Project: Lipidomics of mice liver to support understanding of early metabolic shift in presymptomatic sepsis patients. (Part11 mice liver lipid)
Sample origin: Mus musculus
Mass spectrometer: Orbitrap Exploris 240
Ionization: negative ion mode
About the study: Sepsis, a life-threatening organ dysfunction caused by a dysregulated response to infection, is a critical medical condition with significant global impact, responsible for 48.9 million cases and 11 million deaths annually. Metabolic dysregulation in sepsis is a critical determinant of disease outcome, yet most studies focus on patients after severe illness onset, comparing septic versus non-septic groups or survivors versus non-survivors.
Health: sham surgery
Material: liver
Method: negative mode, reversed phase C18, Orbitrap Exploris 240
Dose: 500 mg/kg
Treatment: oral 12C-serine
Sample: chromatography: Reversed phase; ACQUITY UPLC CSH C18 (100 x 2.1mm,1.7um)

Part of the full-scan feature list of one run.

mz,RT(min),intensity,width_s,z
598.854,21.02,1.9e5,7,-
870.803,21.02,1.9e5,6,1
824.808,21.02,1.8e5,5,-
756.821,21.02,1.7e5,6,-
1064.810,21.02,1.5e5,6,-
620.845,21.02,1.4e5,5,-
912.791,21.02,1.4e5,7,-
1018.752,21.02,1.3e5,5,-
396.891,21.02,1.1e5,9,-
1132.797,21.02,1.1e5,5,-
552.858,21.02,1.0e5,7,-
936.783,21.02,9.9e4,7,-
902.824,21.02,9.4e4,3,-
264.934,21.02,9.3e4,7,-
650.867,21.03,6.2e5,7,1
786.841,21.03,4.4e5,6,1
310.931,21.03,4.1e5,15,-
922.816,21.03,3.6e5,5,1
934.785,21.03,2.4e5,6,-
990.804,21.03,2.1e5,6,-
1002.773,21.03,2.0e5,5,1
734.828,21.03,1.7e5,7,-
776.815,21.03,1.5e5,9,-
708.829,21.03,1.5e5,8,-
892.796,21.03,1.4e5,5,-
960.787,21.03,1.2e5,5,-
1074.763,21.03,1.2e5,5,-
832.834,21.03,1.2e5,5,-
764.847,21.03,1.2e5,9,-
1090.744,21.03,1.1e5,5,-
950.762,21.03,1.1e5,6,-
431.929,21.03,1.0e5,6,-
810.839,21.03,9.0e4,6,-
582.880,21.04,7.1e5,7,1
514.893,21.04,6.1e5,8,-
446.905,21.04,4.6e5,8,-
322.904,21.04,2.6e5,9,-
662.842,21.04,2.5e5,3,-
798.809,21.04,2.3e5,8,-
802.816,21.04,2.1e5,7,-
938.791,21.04,1.8e5,5,1
295.955,21.04,1.6e5,9,-
996.759,21.04,1.5e5,7,-
792.796,21.04,1.5e5,7,-
696.861,21.04,1.4e5,7,-
844.803,21.04,1.4e5,9,-
628.873,21.04,1.2e5,13,1
848.812,21.04,1.1e5,7,-
746.801,21.04,1.0e5,7,-
408.933,21.04,9.1e4,7,-
254.917,21.06,3.7e5,9,-
594.855,21.06,2.7e5,5,-
390.892,21.06,2.4e5,7,-
666.842,21.06,2.0e5,8,-
724.810,21.06,1.9e5,7,-
640.842,21.06,1.6e5,9,-
1402.660,21.06,1.3e5,3,-
572.855,21.06,1.2e5,11,-
530.867,21.06,1.2e5,7,-
980.776,21.06,1.1e5,7,1
944.747,21.06,1.1e5,5,-
712.838,21.06,1.1e5,17,-
856.768,21.06,9.4e4,13,-
542.840,21.06,9.4e4,6,-
526.867,21.07,2.4e5,7,-
458.880,21.07,2.4e5,7,-
928.772,21.07,2.0e5,5,-
882.775,21.07,1.5e5,6,-
1064.744,21.07,1.5e5,7,-
644.850,21.07,1.4e5,20,-
780.824,21.07,1.4e5,9,-
860.785,21.07,1.3e5,5,-
818.792,21.07,1.2e5,5,-
678.815,21.07,1.1e5,6,-
610.827,21.07,9.7e4,6,-
656.825,21.08,1.5e5,9,-
420.841,21.09,2.0e5,5,-
488.828,21.09,1.2e5,4,-
588.837,21.10,1.3e5,9,-
520.850,21.10,1.3e5,13,-
560.886,21.10,1.1e5,14,1
504.869,21.11,1.2e5,7,-
492.898,21.11,1.1e5,24,-
352.853,21.12,1.5e5,5,-
200.859,21.12,1.0e5,6,-
452.862,21.17,1.2e5,16,-
424.911,21.18,1.3e5,24,-
384.875,21.18,1.2e5,18,-
576.863,21.19,1.4e5,24,-
215.868,21.24,3.0e5,4,-
217.865,21.24,1.9e5,5,-
229.921,21.24,1.2e5,7,-
231.918,21.24,9.0e4,6,-
352.853,21.25,4.3e5,2,-
225.897,21.25,3.8e5,3,-
239.949,21.25,3.5e5,3,-
272.959,21.25,1.7e5,24,-
420.841,21.25,1.2e5,5,-
227.894,21.25,1.1e5,3,-
514.833,21.25,1.0e5,24,-
241.946,21.25,1.0e5,4,-
316.887,21.27,1.2e5,25,-
582.821,21.30,1.0e5,18,-
